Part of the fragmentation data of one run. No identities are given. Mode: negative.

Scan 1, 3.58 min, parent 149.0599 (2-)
mass | 149.0601
intensity | 100

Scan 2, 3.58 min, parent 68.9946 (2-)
mass | 68.9947
intensity | 100

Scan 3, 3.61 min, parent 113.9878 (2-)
mass | 113.9880 | 69.9980 | 68.9947
intensity | 12 | 96 | 100

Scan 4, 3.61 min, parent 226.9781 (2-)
mass | 209.1184 | 183.1387 | 112.9847 | 68.9947 | 59.0128
intensity | 3 | 26 | 100 | 53 | 16

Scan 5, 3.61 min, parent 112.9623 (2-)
mass | 68.9947
intensity | 100

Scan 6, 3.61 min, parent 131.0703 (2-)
mass | 131.0706 | 85.0649 | 69.0335 | 68.9946
intensity | 100 | 88 | 6 | 3

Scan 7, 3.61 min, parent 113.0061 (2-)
mass | 68.9947
intensity | 100

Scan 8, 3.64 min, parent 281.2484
mass | 281.2491
intensity | 100

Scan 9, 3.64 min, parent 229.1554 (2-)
mass | 229.1561 | 185.1656 | 183.2779 | 155.1401 | 133.0032 | 130.0866 | 116.0707 | 115.0866 | 84.3029 | 70.8444
intensity | 100 | 16 | 1 | 1 | 1 | 5 | 6 | 1 | 1 | 1

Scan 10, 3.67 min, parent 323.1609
mass | 323.1609 | 305.1495 | 261.1613 | 137.0598 | 136.0760
intensity | 8 | 3 | 45 | 10 | 100

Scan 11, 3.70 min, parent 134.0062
mass | 134.0062 | 57.9746
intensity | 100 | 32

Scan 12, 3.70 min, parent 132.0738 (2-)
mass | 132.0740 | 86.0682 | 85.0648
intensity | 100 | 67 | 12

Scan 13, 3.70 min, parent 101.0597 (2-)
mass | 107.8751 | 101.0598 | 96.2224 | 89.5365 | 83.5451 | 83.4530 | 76.4278 | 73.1867 | 70.1941 | 70.0253 | 64.4116 | 60.9919 | 58.9330 | 56.9946
intensity | 1 | 100 | 1 | 1 | 1 | 1 | 1 | 1 | 1 | 1 | 1 | 3 | 1 | 7

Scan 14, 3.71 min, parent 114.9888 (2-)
mass | 114.9884 | 68.9947
intensity | 6 | 100

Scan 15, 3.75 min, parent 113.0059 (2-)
mass | 68.9947
intensity | 100

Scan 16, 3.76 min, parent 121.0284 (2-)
mass | 133.1790 | 121.0286 | 108.0208 | 95.0126 | 93.0336 | 92.0256
intensity | 1 | 100 | 2 | 1 | 2 | 2

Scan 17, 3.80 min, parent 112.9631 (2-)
mass | 68.9947
intensity | 100

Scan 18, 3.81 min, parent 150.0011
mass | 150.0013 | 122.0062 | 108.0444
intensity | 100 | 1 | 1

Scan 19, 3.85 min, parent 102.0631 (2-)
mass | 107.8752 | 102.0631 | 96.2196 | 86.3565 | 83.8576 | 83.5243 | 83.2818 | 70.6923 | 56.6394 | 56.6361
intensity | 2 | 100 | 2 | 2 | 2 | 2 | 2 | 2 | 2 | 2

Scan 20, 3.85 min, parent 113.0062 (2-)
mass | 68.9947
intensity | 100

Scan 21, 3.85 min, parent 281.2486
mass | 281.2491
intensity | 100

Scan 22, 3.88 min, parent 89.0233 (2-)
mass | 107.8724 | 102.4270 | 92.8972 | 89.0234 | 87.0074 | 84.6384 | 80.7344 | 77.8041 | 77.4531 | 77.4385 | 77.4337 | 77.3718 | 77.2893 | 74.1742 | 74.1508 | 71.4432 | 71.0977 | 71.0937 | 71.0790 | 71.0167 | 71.0125 | 70.9846 | 68.5594 | 62.3913 | 55.8376
intensity | 1 | 1 | 1 | 100 | 1 | 1 | 1 | 1 | 1 | 1 | 1 | 1 | 1 | 1 | 1 | 1 | 1 | 1 | 1 | 1 | 4 | 1 | 1 | 1 | 1

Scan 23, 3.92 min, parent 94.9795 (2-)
mass | 94.9796 | 76.9690
intensity | 41 | 100

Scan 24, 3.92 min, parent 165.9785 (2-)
mass | 165.9786 | 148.0479 | 134.0062 | 120.0527 | 102.0337 | 79.9563 | 73.9953 | 72.9921 | 57.9746
intensity | 100 | 50 | 21 | 9 | 2 | 14 | 2 | 6 | 10

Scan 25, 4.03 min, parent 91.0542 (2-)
mass | 93.0004 | 75.9611 | 74.9897 | 59.9662
intensity | 68 | 5 | 100 | 11

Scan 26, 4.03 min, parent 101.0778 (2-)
mass | 107.8713 | 92.8152 | 92.8039 | 84.5681 | 84.5018 | 80.8516 | 77.9350 | 77.3995 | 77.3742 | 77.3152 | 58.9317
intensity | 100 | 71 | 71 | 60 | 70 | 63 | 70 | 70 | 75 | 79 | 71

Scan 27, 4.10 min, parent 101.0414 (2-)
mass | 101.0598
intensity | 100

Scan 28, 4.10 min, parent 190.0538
mass | 190.0540 | 148.0430 | 142.0502 | 112.0390 | 98.0601 | 84.0442
intensity | 82 | 100 | 90 | 8 | 13 | 10

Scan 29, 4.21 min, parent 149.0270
mass | 149.0271 | 101.0230 | 80.8803
intensity | 100 | 20 | 4

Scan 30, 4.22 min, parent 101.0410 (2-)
mass | 101.0599
intensity | 100

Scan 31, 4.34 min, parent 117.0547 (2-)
mass | 117.0549 | 71.0492
intensity | 100 | 72

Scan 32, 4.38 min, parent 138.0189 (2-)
mass | 138.0188 | 94.0288
intensity | 41 | 100

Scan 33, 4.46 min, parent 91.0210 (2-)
mass | 93.0004 | 91.0211 | 75.9613 | 74.9897 | 59.9662
intensity | 67 | 17 | 4 | 100 | 11

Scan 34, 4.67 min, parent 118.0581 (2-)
mass | 133.3076 | 133.2970 | 132.2023 | 118.0582 | 107.8735 | 97.1869 | 96.2202 | 88.2343 | 86.3584 | 84.5098 | 84.4757 | 84.3965 | 84.2994 | 80.7646 | 80.6980 | 80.5752 | 77.2579 | 77.2058 | 77.1100 | 73.9535 | 72.0525 | 71.0492 | 70.9830 | 69.3480 | 61.8116 | 61.3608
intensity | 3 | 3 | 2 | 100 | 2 | 2 | 2 | 2 | 2 | 2 | 2 | 2 | 2 | 2 | 2 | 2 | 2 | 3 | 3 | 2 | 59 | 14 | 2 | 2 | 2 | 2

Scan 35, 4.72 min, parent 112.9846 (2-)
mass | 112.9846 | 68.9947
intensity | 5 | 100

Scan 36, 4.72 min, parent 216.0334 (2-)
mass | 216.0336 | 201.0100 | 200.0023 | 136.0398 | 80.9642 | 79.9563
intensity | 100 | 60 | 2 | 2 | 28 | 22

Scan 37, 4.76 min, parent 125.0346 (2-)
mass | 133.3079 | 125.0348 | 121.7804 | 115.8994 | 96.2212 | 92.6684 | 92.5695 | 86.3571 | 77.9397 | 70.6912 | 64.3789 | 62.4494 | 52.8859
intensity | 2 | 100 | 2 | 2 | 2 | 2 | 2 | 2 | 2 | 2 | 2 | 2 | 2

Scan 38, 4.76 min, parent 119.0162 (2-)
mass | 134.2291 | 108.5202 | 107.8668 | 87.5520 | 87.4407 | 83.6671 | 79.9743 | 77.9337 | 76.5475 | 76.4175 | 73.0535 | 71.0490 | 70.6865 | 58.9287
intensity | 42 | 49 | 69 | 56 | 56 | 53 | 54 | 51 | 54 | 53 | 48 | 100 | 62 | 45

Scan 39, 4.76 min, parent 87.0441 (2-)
mass | 101.8129 | 96.8366 | 87.0441 | 84.3126 | 84.2163 | 84.1319 | 80.6331 | 80.5418 | 80.4774 | 77.9392 | 77.1627 | 73.9245 | 73.7764 | 65.1683
intensity | 2 | 3 | 100 | 3 | 3 | 3 | 3 | 3 | 3 | 4 | 3 | 3 | 3 | 3

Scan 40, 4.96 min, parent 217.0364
mass | 217.0368 | 202.0131 | 201.0099 | 81.9635 | 80.9641 | 79.9563
intensity | 100 | 57 | 8 | 2 | 29 | 21

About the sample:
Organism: Homo sapiens
Mass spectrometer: Thermo Q Exactive HF hybrid Orbitrap
This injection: clinical group: peanut allergic; material: feces; chromatography: HILIC; SeQuant ZIC-pHILIC (150 x 2.1 mm,5um); allergic infant: Allergic 8 yrs
Dataset: Stool global metabolite levels in peanut allergy (Part 2)
